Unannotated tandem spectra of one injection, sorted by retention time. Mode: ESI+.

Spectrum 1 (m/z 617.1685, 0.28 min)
98.9754, 1081
158.9971, 1193
170.9962, 799
173.0128, 1478
185.0121, 1367
194.9965, 1121
201.0066, 1084
213.0092, 759
221.0327, 909
249.0271, 1039
291.0401, 1221
293.0548, 6782
311.0652, 5995
617.1676, 9999

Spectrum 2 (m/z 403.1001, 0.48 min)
70.0656, 7925
72.0812, 4631
84.0810, 6845
86.0968, 9999
129.1024, 4853
130.0872, 4502

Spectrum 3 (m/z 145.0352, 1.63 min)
72.0810, 992
84.9599, 5746
97.0078, 637
102.9703, 1048
121.9661, 1841
122.0193, 9999

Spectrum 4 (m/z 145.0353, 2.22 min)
62.9295, 572
72.0811, 690
84.9599, 5781
97.0078, 719
102.9703, 1052
121.9662, 3432
122.0193, 9999

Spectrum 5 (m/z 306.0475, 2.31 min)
79.0020, 429
187.1164, 518
228.1573, 655
258.0449, 1141
291.0246, 2856
306.0471, 9999

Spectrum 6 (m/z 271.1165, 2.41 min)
55.0215, 235
66.9761, 253
66.9803, 241
78.8938, 301
84.9601, 1349
149.8082, 300
192.9115, 1147
194.0631, 1359
248.9020, 355
256.9418, 318
262.2510, 353
271.1165, 9999

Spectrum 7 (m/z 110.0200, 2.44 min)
67.0546, 876
77.9988, 957
87.0042, 9999
96.0094, 798

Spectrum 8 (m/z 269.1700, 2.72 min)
85.0651, 478
145.1017, 453
201.0200, 449
211.0048, 521
221.8157, 422
229.0156, 592
233.1180, 514
247.0267, 9999
251.1663, 445

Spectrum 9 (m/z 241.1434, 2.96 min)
79.0545, 1207
81.0701, 2920
95.0860, 1045
107.0495, 1082
121.0651, 5751
145.1011, 2363
159.1171, 5507
169.1016, 3466
177.1272, 2968
187.1124, 5585
195.1380, 1277
205.1230, 9999
223.1329, 1231
241.1421, 6186

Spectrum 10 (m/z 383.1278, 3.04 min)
86.0968, 1058
91.9112, 597
178.9296, 496
180.1029, 653
242.9803, 567
257.2275, 500
273.1576, 654
301.1542, 9999
302.1592, 852

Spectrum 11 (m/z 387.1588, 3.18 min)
110.0273, 638
166.0865, 843
180.1021, 9999
305.1876, 1460
309.1721, 431
361.7975, 407

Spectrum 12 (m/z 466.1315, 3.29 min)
236.0596, 2365
254.0700, 4550
343.1337, 3371
361.1440, 9999
361.1875, 599
362.1463, 1230
379.1547, 3562

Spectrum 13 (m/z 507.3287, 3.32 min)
86.0966, 1226
104.0528, 572
321.7930, 848
339.0439, 624
445.2958, 656
456.8380, 746
456.9578, 609
464.4585, 689
479.3845, 660
507.3336, 9999

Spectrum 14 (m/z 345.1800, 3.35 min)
85.0648, 443
178.0841, 755
190.0843, 2427
202.0838, 655
281.0689, 1865
285.1849, 465
327.1680, 9999
328.1703, 782
345.1777, 8393

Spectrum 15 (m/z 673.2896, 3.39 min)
285.1607, 615
343.1655, 3715
344.1732, 9999
345.1765, 1229
673.2897, 1160

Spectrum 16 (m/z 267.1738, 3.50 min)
95.0855, 396
96.1214, 332
103.8546, 302
169.0994, 377
170.9768, 340
207.1167, 1994
211.1114, 412
221.1324, 676
234.1413, 431
236.0731, 396
249.1644, 4172
267.1763, 9999

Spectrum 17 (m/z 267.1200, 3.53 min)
69.0702, 559
84.0812, 501
95.0858, 697
105.0697, 637
143.0860, 500
182.1640, 534
267.1206, 9999

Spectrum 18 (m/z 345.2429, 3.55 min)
81.0701, 1199
93.0700, 1311
95.0856, 1273
107.0853, 1289
109.1015, 1088
121.1014, 3056
145.1013, 1712
147.1172, 1662
161.1330, 1446
173.1328, 1187
253.1963, 1765
327.1648, 1286
327.2331, 4148
345.2404, 9999

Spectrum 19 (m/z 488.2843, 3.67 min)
110.0716, 1053
178.0978, 3029
180.1025, 445
184.1085, 792
196.1083, 9999
197.1120, 430
345.1454, 514

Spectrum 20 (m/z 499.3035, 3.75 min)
75.0268, 646
95.1066, 494
108.0478, 914
145.1012, 616
159.1163, 617
205.9759, 605
393.4745, 627
415.2959, 659
499.2964, 9999

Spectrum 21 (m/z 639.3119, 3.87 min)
212.0658, 5693
224.0661, 7455
345.1555, 9999
346.1594, 677
389.1449, 5336
390.1486, 627
470.2404, 2076
514.2296, 5551
515.2348, 721
639.3097, 1086

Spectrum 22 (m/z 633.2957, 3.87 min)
224.0608, 679
254.0715, 641
383.1279, 9999
384.1303, 406
401.1387, 3923
508.2109, 3869
509.2185, 490
633.2967, 762

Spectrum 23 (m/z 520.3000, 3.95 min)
75.9980, 299
84.0810, 2030
95.9665, 369
114.9090, 390
400.0087, 347
407.6767, 390
451.7594, 361
456.3073, 628
520.3067, 9999

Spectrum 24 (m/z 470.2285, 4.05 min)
109.1012, 576
133.1011, 452
161.1331, 452
345.1449, 9999
345.1800, 754
346.1488, 1282
429.2618, 668

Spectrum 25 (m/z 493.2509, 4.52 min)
109.1017, 450
148.0734, 1958
202.0842, 9999
315.1678, 614
327.1669, 3818
411.2169, 460
429.2322, 1517
447.2433, 2783
453.2560, 752
465.2530, 3517

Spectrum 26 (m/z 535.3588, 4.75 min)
82.0381, 569
180.1020, 687
382.8204, 781
411.4472, 867
434.0967, 694
459.7475, 719
517.3526, 1119
535.3608, 9999

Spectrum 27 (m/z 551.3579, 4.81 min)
126.0913, 452
134.0965, 9999
180.1019, 7909
181.1050, 418
259.1811, 2397

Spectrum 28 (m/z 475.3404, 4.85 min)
69.0701, 630
81.0704, 1066
95.0859, 1137
109.1010, 1124
110.1513, 477
121.1013, 605
133.1021, 707
145.1015, 853
149.0961, 606
475.3433, 9999

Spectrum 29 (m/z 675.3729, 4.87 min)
91.9103, 1036
132.9996, 660
148.0733, 1371
190.0835, 1687
202.0844, 3906
258.1104, 5624
303.9889, 715
315.1678, 2837
364.7307, 761
383.1934, 9999
384.9146, 702
492.4358, 851

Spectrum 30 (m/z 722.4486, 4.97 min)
166.0865, 418
168.1025, 1081
180.1022, 9999
181.1054, 460
305.1858, 2409
430.2705, 3415
431.2726, 403

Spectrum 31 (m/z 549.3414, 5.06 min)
134.0965, 2500
180.1020, 9999
257.1648, 3325

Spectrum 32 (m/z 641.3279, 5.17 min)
212.0659, 3235
224.0660, 9999
225.0692, 630
315.1674, 1795
337.1497, 6327
338.1530, 535
349.1503, 1153

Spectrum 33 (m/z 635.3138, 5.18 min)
180.1021, 570
206.0489, 531
224.0594, 2676
242.0694, 504
254.0702, 594
331.1358, 2396
343.1415, 1262
349.1436, 9999
350.1480, 870
367.1548, 3186
385.1439, 892
456.2178, 723
510.2267, 1538
635.3196, 519

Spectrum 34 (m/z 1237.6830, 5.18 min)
148.0738, 1338
202.0837, 7338
212.0659, 2486
224.0662, 9511
315.1679, 9999
327.1678, 1604
337.1490, 6176
349.1518, 659
403.6894, 400
546.6486, 454
619.3508, 664
641.3323, 798
855.4056, 417
1118.2117, 405

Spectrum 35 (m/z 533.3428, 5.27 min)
117.8950, 546
142.9489, 647
199.1319, 539
219.7613, 560
315.1973, 651
318.0318, 643
366.1886, 597
461.7557, 608
523.0709, 648
533.3438, 9999

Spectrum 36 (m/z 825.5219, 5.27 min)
413.2668, 1650
435.2485, 9999
436.2520, 1485

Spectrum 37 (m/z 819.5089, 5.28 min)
429.2321, 3286
447.2419, 9999
448.2467, 1448

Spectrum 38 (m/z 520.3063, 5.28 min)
51.9071, 96
91.9128, 153
403.8965, 122
501.3564, 242
502.3575, 151
520.3055, 9999

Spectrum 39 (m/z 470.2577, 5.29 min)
80.9481, 2531
429.2304, 2688
430.2356, 474
447.2419, 9999
448.2448, 1609

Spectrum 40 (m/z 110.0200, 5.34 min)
67.0546, 1503
77.9988, 980
81.0704, 474
87.0042, 9999
96.0093, 1306

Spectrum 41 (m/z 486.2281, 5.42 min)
96.9221, 702
119.0857, 413
445.2043, 9999
446.2050, 2032
463.2128, 2195

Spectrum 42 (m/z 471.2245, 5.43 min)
80.9480, 6357
165.0909, 464
413.2651, 1178
429.2321, 903
435.2481, 9999
436.2503, 1534
447.2420, 1765
448.2456, 1280
465.2506, 1319
466.2547, 625

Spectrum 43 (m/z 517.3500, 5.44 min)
92.9425, 364
98.9646, 389
109.9315, 363
177.9614, 365
315.1930, 2445
430.2334, 496
448.2444, 2021
458.3165, 530
466.2551, 956
496.4451, 446
499.3373, 522
517.3457, 9999

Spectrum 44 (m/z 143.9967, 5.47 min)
56.9653, 1401
62.9295, 1391
70.0128, 2424
79.0181, 9999
84.9599, 8168
88.0233, 6054
102.9703, 1579
103.9558, 973
120.0234, 1174
121.9662, 8783
122.0192, 4067
128.0620, 719

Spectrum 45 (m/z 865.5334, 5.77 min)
80.9481, 9999
82.9452, 478
437.2644, 1376
473.2409, 3357
474.2437, 426

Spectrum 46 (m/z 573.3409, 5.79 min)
146.0579, 1770
148.0733, 2571
202.0841, 9999
203.0872, 680
281.1622, 610
315.1678, 6201
316.1715, 550
327.1683, 3122
573.3406, 810

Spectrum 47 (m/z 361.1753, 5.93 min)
59.9727, 229
95.8810, 310
97.0393, 292
115.0634, 268
137.0600, 430
216.8822, 307
243.0644, 296
293.3353, 310
321.1841, 2644
343.1665, 1498
361.1753, 9999

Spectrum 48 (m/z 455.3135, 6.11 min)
69.0704, 556
81.0700, 688
95.0858, 1319
155.0115, 734
455.3107, 9999

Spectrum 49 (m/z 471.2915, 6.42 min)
193.0308, 359
223.1335, 440
426.8187, 372
429.2883, 2180
471.2914, 9999

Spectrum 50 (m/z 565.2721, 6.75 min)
64.9778, 1148
158.9641, 6064
429.2977, 9999
430.3048, 1113

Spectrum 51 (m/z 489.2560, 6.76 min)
80.9482, 2618
82.9451, 5960
90.9766, 2996
421.2695, 9999
422.2711, 1630
489.2568, 1362

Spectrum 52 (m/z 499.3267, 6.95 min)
90.9769, 9999
158.9641, 2438
226.9516, 4362
397.1709, 2496

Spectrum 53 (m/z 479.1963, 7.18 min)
343.2225, 9999
344.2266, 720
437.3032, 2387
438.3061, 1061

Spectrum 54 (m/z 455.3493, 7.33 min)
209.1313, 392
322.7668, 414
355.2627, 1861
455.3515, 9999

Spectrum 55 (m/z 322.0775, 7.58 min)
91.9140, 430
281.0508, 1367
283.0303, 1418
299.0613, 9999
300.0628, 1361

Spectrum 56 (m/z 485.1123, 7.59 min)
115.0367, 647
150.1498, 305
165.1488, 291
172.8506, 313
185.0789, 362
210.0149, 296
426.4351, 342
485.1126, 9999

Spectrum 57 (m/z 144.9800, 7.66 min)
62.9295, 2002
103.9557, 1039
121.9662, 9999
144.9823, 476

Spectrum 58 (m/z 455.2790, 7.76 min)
54.0673, 456
86.9976, 401
91.9120, 638
93.8649, 607
95.0857, 495
99.0261, 558
141.0737, 2827
145.1015, 814
197.0808, 9999

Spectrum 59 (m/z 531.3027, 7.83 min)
52.9431, 528
64.9777, 676
90.9764, 985
91.9098, 612
132.8893, 592
132.9018, 651
142.9162, 643
200.9527, 1052
463.3156, 9999
464.3227, 1056

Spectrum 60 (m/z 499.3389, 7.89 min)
72.9669, 126
90.9767, 1611
93.8739, 107
158.9644, 1150
161.9907, 153
213.9452, 143
226.9521, 772
298.9033, 139
499.3390, 9999

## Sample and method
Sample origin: Rattus norvegicus
MS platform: Q Exactive
Preparation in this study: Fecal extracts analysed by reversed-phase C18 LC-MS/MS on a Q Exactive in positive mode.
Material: feces
Treatment: prebiotic diet
Setting: chronic disruption of rhythms
Data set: ONR Primary - Rat - fecal
Accession: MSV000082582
